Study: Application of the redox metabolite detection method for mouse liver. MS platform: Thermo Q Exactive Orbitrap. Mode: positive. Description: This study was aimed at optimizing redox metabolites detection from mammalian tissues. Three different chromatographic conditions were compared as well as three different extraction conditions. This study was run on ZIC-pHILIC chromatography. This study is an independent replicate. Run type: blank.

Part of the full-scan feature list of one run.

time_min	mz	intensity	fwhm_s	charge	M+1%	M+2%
8.49	305.303	1.8e4	47	-	-	-
8.49	656.581	1.8e4	68	-	-	-
8.49	193.122	1.8e4	44	-	-	-
8.49	137.096	1.8e4	11	-	-	-
8.49	490.401	1.6e4	15	-	-	-
8.51	79.021	2.3e4	97	-	-	-
8.51	535.265	2.2e4	27	-	-	-
8.54	120.044	1.9e4	24	-	-	-
8.54	279.180	1.9e4	24	-	-	-
8.54	242.284	1.8e4	12	-	-	-
8.54	333.299	1.6e4	24	-	-	-
8.54	256.175	1.5e4	26	-	-	-
8.56	116.002	2.2e4	38	-	-	-
8.56	205.137	2.2e4	9	-	-	-
8.56	170.129	1.9e4	11	-	-	-
8.56	193.159	1.7e4	29	-	-	-
8.56	177.976	1.7e4	20	-	-	-
8.56	249.206	1.5e4	15	-	-	-
8.61	270.315	1.9e4	18	-	-	-
8.61	489.361	1.8e4	23	-	-	-
8.61	88.112	1.6e4	12	-	-	-
8.64	187.133	1.9e4	65	-	-	-
8.64	174.112	1.8e4	36	-	-	-
8.64	235.154	1.8e4	24	-	-	-
8.64	473.320	1.7e4	14	-	-	-
8.64	388.393	1.6e4	17	-	-	-
8.64	183.161	1.6e4	21	-	-	-
8.64	170.165	1.6e4	17	-	-	-
8.64	624.234	1.4e4	12	-	-	-
8.66	550.217	2.1e4	14	-	-	-
8.66	111.055	1.8e4	26	-	-	-
8.66	145.122	1.7e4	12	-	-	-
8.66	141.066	1.6e4	21	-	-	-
8.66	175.112	1.6e4	18	-	-	-
8.66	203.143	1.4e4	11	-	-	-
8.69	185.154	2.5e4	98	-	-	-
8.69	129.957	1.9e4	20	-	-	-
8.69	91.054	1.7e4	32	-	-	-
8.71	210.112	2.1e4	17	-	-	-
8.71	144.175	2.1e4	27	-	-	-
8.71	496.420	1.9e4	20	-	-	-
8.71	326.378	1.9e4	23	-	-	-
8.71	444.405	1.5e4	11	-	-	-
8.74	116.107	2.4e4	69	-	-	-
8.74	159.065	2.2e4	21	-	-	-
8.74	184.920	2.2e4	105	-	-	-
8.74	396.915	1.6e4	21	-	-	-
8.74	166.046	1.5e4	15	-	-	-
8.77	277.179	2.1e4	44	-	-	-
8.77	436.304	1.7e4	27	-	-	-
8.77	371.162	1.6e4	21	-	-	-
8.79	165.068	2.2e4	44	-	-	-
8.79	194.175	2.1e4	41	-	-	-
8.79	546.463	2.1e4	9	-	-	-
8.79	223.169	1.7e4	20	-	-	-
8.79	364.342	1.4e4	11	-	-	-
8.82	143.082	2.3e4	104	-	-	-
8.82	159.138	2.2e4	29	-	-	-
8.82	96.044	1.7e4	21	-	-	-
8.82	698.253	1.6e4	17	-	-	-
8.84	760.218	1.6e4	11	-	-	-
8.89	221.074	1.9e4	23	-	-	-
8.89	196.126	1.3e4	9	-	-	-
8.92	180.087	2.4e4	71	-	-	-
8.92	380.874	2.4e4	69	-	-	-
8.92	293.174	2.4e4	20	-	-	-
8.92	164.930	1.8e4	36	-	-	-
8.92	275.164	1.7e4	27	-	-	-
8.92	600.467	1.6e4	14	-	-	-
8.92	87.044	1.6e4	24	-	-	-
8.92	185.092	1.6e4	15	-	-	-
8.92	212.165	1.5e4	23	-	-	-
8.92	237.001	1.3e4	11	-	-	-
8.94	291.253	2.3e4	35	-	-	-
8.94	179.128	2.2e4	12	-	-	-
8.94	300.885	1.8e4	11	-	-	-
8.94	416.215	1.7e4	8	-	-	-
8.94	294.206	1.5e4	15	-	-	-
8.94	342.861	1.4e4	12	-	-	-
8.94	153.993	1.4e4	11	-	-	-
8.94	194.154	1.2e4	14	-	-	-
8.97	290.884	2.5e4	100	-	-	-
8.97	159.149	1.9e4	20	-	-	-
8.97	118.065	1.8e4	24	-	-	-
8.97	166.086	1.7e4	18	-	-	-
8.99	129.102	2.5e4	21	-	-	-
8.99	539.163	2.3e4	24	-	-	-
8.99	99.055	2.3e4	44	-	-	-
8.99	364.136	2.2e4	65	-	-	-
8.99	446.846	2.2e4	62	-	-	-
8.99	122.096	2.2e4	135	-	-	-
8.99	686.200	2.2e4	69	-	-	-
8.99	621.439	2.1e4	18	-	-	-
8.99	494.352	1.8e4	11	-	-	-
8.99	321.913	1.8e4	29	-	-	-
8.99	142.948	1.7e4	12	-	-	-
8.99	141.066	1.6e4	9	-	-	-
8.99	184.133	1.3e4	8	-	-	-
9.02	193.122	1.6e4	17	-	-	-
9.04	297.960	1.5e4	18	-	-	-
9.04	162.099	1.4e4	12	-	-	-
9.07	203.223	2.7e4	53	-	-	-
9.07	188.942	2.0e4	32	-	-	-
9.07	142.134	1.8e4	9	-	-	-
9.07	262.165	1.8e4	17	-	-	-
9.07	336.105	1.7e4	12	-	-	-
9.09	213.185	2.3e4	29	-	-	-
9.09	215.164	2.0e4	45	-	-	-
9.09	354.285	1.8e4	39	-	-	-
9.09	221.138	1.8e4	29	-	-	-
9.09	170.925	1.4e4	12	-	-	-
9.12	557.246	2.3e4	181	-	-	-
9.12	404.858	2.2e4	41	-	-	-
9.12	91.054	2.0e4	17	-	-	-
9.12	195.138	1.9e4	38	-	-	-
9.14	188.129	2.6e4	77	-	-	-
9.14	343.895	2.6e4	165	-	-	-
9.14	116.016	2.1e4	75	-	-	-
9.14	251.070	2.1e4	56	-	-	-
9.14	103.956	2.0e4	12	-	-	-
9.14	159.138	1.8e4	36	-	-	-
9.14	256.175	1.8e4	27	-	-	-
9.17	445.119	2.7e4	166	-	-	-
9.17	151.075	2.0e4	21	-	-	-
9.17	169.170	2.0e4	44	-	-	-
9.17	230.175	1.7e4	48	-	-	-
9.17	444.404	1.7e4	21	-	-	-
9.17	178.903	1.6e4	18	-	-	-
9.17	146.926	1.6e4	24	-	-	-
9.17	439.382	1.2e4	14	-	-	-
9.19	318.900	2.4e4	80	-	-	-
9.19	509.324	2.2e4	72	-	-	-
9.19	198.001	2.1e4	56	-	-	-
9.19	280.899	1.9e4	14	-	-	-
9.19	180.102	1.8e4	27	-	-	-
9.19	182.009	1.8e4	12	-	-	-
9.19	306.300	1.8e4	57	-	-	-
9.19	153.993	1.7e4	32	-	-	-
9.19	317.149	1.7e4	21	-	-	-
9.19	760.219	1.7e4	17	-	-	-
9.19	294.122	1.6e4	17	-	-	-
9.22	614.482	2.5e4	51	-	-	-
9.22	298.346	2.3e4	33	-	-	-
9.22	300.885	2.2e4	14	-	-	-
9.22	111.117	1.7e4	24	-	-	-
9.22	277.237	1.7e4	11	-	-	-
9.22	129.102	1.7e4	12	-	-	-
9.22	149.096	1.6e4	11	-	-	-
9.24	166.107	2.7e4	50	-	-	-
9.24	408.368	2.1e4	41	-	-	-
9.24	621.439	2.1e4	51	-	-	-
9.24	284.294	2.0e4	54	-	-	-
9.24	137.096	1.9e4	39	-	-	-
9.24	221.074	1.8e4	24	-	-	-
9.24	371.162	1.7e4	12	-	-	-
9.24	221.117	1.4e4	11	-	-	-
9.27	752.513	2.6e4	20	-	-	-
9.27	79.021	2.1e4	27	-	-	-
9.27	550.217	2.1e4	44	-	-	-
9.27	116.071	1.9e4	56	-	-	-
9.27	452.394	1.7e4	32	-	-	-
9.27	255.232	1.6e4	11	-	-	-
9.29	191.128	2.3e4	72	-	-	-
9.29	223.096	2.0e4	45	-	-	-
9.29	198.950	1.9e4	57	-	-	-
9.29	111.055	1.7e4	14	-	-	-
9.29	396.915	1.6e4	12	-	-	-
9.32	116.002	2.6e4	54	-	-	-
9.32	158.118	2.5e4	105	-	-	-
9.32	154.086	2.2e4	50	-	-	-
9.32	197.154	2.2e4	82	-	-	-
9.32	74.079	1.8e4	101	-	-	-
9.32	144.102	1.8e4	27	-	-	-
9.32	665.465	1.8e4	24	-	-	-
9.32	489.361	1.8e4	27	-	-	-
9.32	162.099	1.5e4	9	-	-	-
9.34	115.075	2.7e4	81	-	-	-
9.34	312.362	2.2e4	20	-	-	-
9.34	112.112	2.1e4	67	-	-	-
9.34	74.113	1.9e4	98	-	-	-
9.34	535.265	1.9e4	36	-	-	-
9.34	342.861	1.7e4	6	-	-	-
9.34	154.948	1.5e4	8	-	-	-
9.37	140.107	2.2e4	39	-	-	-
9.37	338.341	2.2e4	11	-	-	-
9.37	202.069	2.2e4	23	-	-	-
9.37	188.942	2.0e4	38	-	-	-
9.37	118.065	1.9e4	12	-	-	-
9.37	227.200	1.6e4	33	-	-	-
9.37	177.976	1.4e4	12	-	-	-
9.39	156.077	2.3e4	41	-	-	-
9.39	221.138	2.0e4	14	-	-	-
9.39	144.175	1.7e4	20	-	-	-
9.39	402.882	1.6e4	15	-	-	-
9.42	163.112	2.0e4	35	-	-	-
9.42	153.139	1.5e4	17	-	-	-
9.44	493.408	2.7e4	65	-	-	-
9.44	189.149	2.4e4	158	-	-	-
9.44	142.948	1.8e4	21	-	-	-
9.44	247.226	1.7e4	15	-	-	-
